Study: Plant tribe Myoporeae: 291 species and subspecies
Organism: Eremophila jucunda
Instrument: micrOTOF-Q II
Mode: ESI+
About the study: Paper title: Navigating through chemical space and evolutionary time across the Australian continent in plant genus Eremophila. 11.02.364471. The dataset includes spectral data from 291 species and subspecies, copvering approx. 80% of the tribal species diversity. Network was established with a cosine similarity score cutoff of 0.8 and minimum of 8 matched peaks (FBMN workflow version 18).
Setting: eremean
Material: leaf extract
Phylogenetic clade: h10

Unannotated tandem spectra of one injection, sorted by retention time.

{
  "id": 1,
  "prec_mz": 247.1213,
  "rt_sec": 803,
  "mz_values": [79.0530, 81.0693, 83.0486, 84.0519, 91.0523, 93.0703, 95.0128, 96.0151, 97.0659, 119.0849, 121.1018, 129.0705, 147.0799, 151.0730],
  "intensity_values": [0.03, 0.04, 0.93, 0.04, 0.03, 0.02, 1.00, 0.04, 0.02, 0.08, 0.08, 0.05, 0.18, 0.03]
}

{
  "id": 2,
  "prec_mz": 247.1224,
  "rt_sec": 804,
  "mz_values": [79.0544, 81.0692, 83.0491, 84.0526, 91.0516, 93.0708, 95.0129, 96.0147, 105.0688, 119.0863, 121.0982, 125.0597, 129.0682, 147.0806],
  "intensity_values": [0.02, 0.03, 1.00, 0.07, 0.03, 0.02, 0.89, 0.03, 0.03, 0.07, 0.10, 0.03, 0.04, 0.13]
}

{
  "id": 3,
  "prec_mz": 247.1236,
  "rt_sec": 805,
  "mz_values": [79.0559, 81.0688, 83.0486, 84.0522, 91.0525, 95.0128, 96.0157, 107.0475, 117.0676, 119.0880, 121.1003, 129.0712, 133.1018, 147.0802],
  "intensity_values": [0.01, 0.02, 1.00, 0.04, 0.02, 0.75, 0.02, 0.02, 0.01, 0.03, 0.05, 0.04, 0.01, 0.15]
}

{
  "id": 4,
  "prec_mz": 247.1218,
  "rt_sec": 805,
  "mz_values": [77.0359, 79.0548, 81.0707, 83.0490, 84.0540, 91.0522, 93.0702, 95.0125, 96.0162, 105.0658, 119.0858, 121.1003, 129.0706, 147.0789],
  "intensity_values": [0.01, 0.03, 0.03, 1.00, 0.02, 0.03, 0.01, 0.82, 0.04, 0.01, 0.05, 0.05, 0.03, 0.13]
}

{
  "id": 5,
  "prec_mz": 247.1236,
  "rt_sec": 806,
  "mz_values": [79.0522, 81.0679, 83.0487, 84.0517, 91.0542, 93.0698, 95.0124, 107.0849, 119.0844, 121.1015, 129.0679, 145.0644, 147.0795, 151.0746],
  "intensity_values": [0.02, 0.03, 1.00, 0.04, 0.03, 0.02, 0.78, 0.01, 0.04, 0.04, 0.02, 0.02, 0.12, 0.02]
}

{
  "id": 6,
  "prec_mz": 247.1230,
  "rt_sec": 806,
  "mz_values": [79.0524, 81.0300, 81.0702, 83.0491, 84.0502, 91.0511, 95.0126, 96.0174, 97.0635, 119.0850, 121.1035, 129.0698, 147.0795, 151.0739],
  "intensity_values": [0.02, 0.02, 0.03, 1.00, 0.05, 0.03, 0.82, 0.02, 0.02, 0.06, 0.04, 0.03, 0.12, 0.03]
}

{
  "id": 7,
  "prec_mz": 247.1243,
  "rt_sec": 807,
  "mz_values": [79.0530, 83.0489, 84.0553, 91.0558, 93.0686, 95.0126, 107.0474, 119.0837, 121.0992, 129.0689, 145.0600, 147.0811, 151.0770, 196.0832],
  "intensity_values": [0.02, 1.00, 0.04, 0.03, 0.01, 0.91, 0.01, 0.04, 0.04, 0.05, 0.02, 0.16, 0.03, 0.02]
}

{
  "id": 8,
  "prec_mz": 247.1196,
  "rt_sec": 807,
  "mz_values": [79.0534, 81.0680, 83.0490, 84.0532, 91.0557, 95.0127, 117.0685, 119.0842, 121.1017, 125.0612, 129.0711, 145.0646, 147.0813, 151.0791],
  "intensity_values": [0.07, 0.02, 1.00, 0.04, 0.03, 1.00, 0.02, 0.04, 0.04, 0.02, 0.05, 0.02, 0.18, 0.03]
}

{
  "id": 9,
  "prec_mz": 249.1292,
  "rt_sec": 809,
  "mz_values": [79.0524, 81.0315, 83.0488, 84.0541, 91.0536, 93.0699, 95.0127, 96.0152, 97.0625, 119.0840, 121.0999, 129.0708, 147.0802, 151.0700],
  "intensity_values": [0.06, 0.03, 0.47, 0.03, 0.06, 0.04, 1.00, 0.04, 0.03, 0.08, 0.04, 0.07, 0.23, 0.03]
}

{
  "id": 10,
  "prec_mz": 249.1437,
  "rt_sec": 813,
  "mz_values": [79.0546, 81.0689, 83.0486, 84.0592, 91.0542, 95.0125, 96.0165, 97.0653, 119.0855, 121.0992, 129.0665, 147.0818, 148.0859, 151.0793],
  "intensity_values": [0.03, 0.02, 0.43, 0.03, 0.04, 1.00, 0.06, 0.02, 0.09, 0.05, 0.06, 0.18, 0.04, 0.03]
}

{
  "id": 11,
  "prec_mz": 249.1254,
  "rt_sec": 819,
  "mz_values": [79.0541, 81.0720, 83.0487, 84.0524, 91.0542, 95.0127, 96.0151, 119.0845, 120.0902, 121.1000, 129.0677, 147.0809, 148.0842, 151.0758],
  "intensity_values": [0.04, 0.04, 0.30, 0.04, 0.04, 1.00, 0.05, 0.12, 0.02, 0.08, 0.06, 0.22, 0.03, 0.03]
}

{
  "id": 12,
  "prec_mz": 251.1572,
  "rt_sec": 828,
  "mz_values": [81.0691, 83.0481, 84.0514, 85.0620, 91.0571, 95.0134, 95.0850, 96.0164, 119.0910, 121.1005, 129.0687, 130.1055, 147.0838, 151.0713],
  "intensity_values": [0.06, 0.26, 0.06, 0.03, 0.04, 1.00, 0.03, 0.09, 0.04, 0.11, 0.03, 0.03, 0.16, 0.03]
}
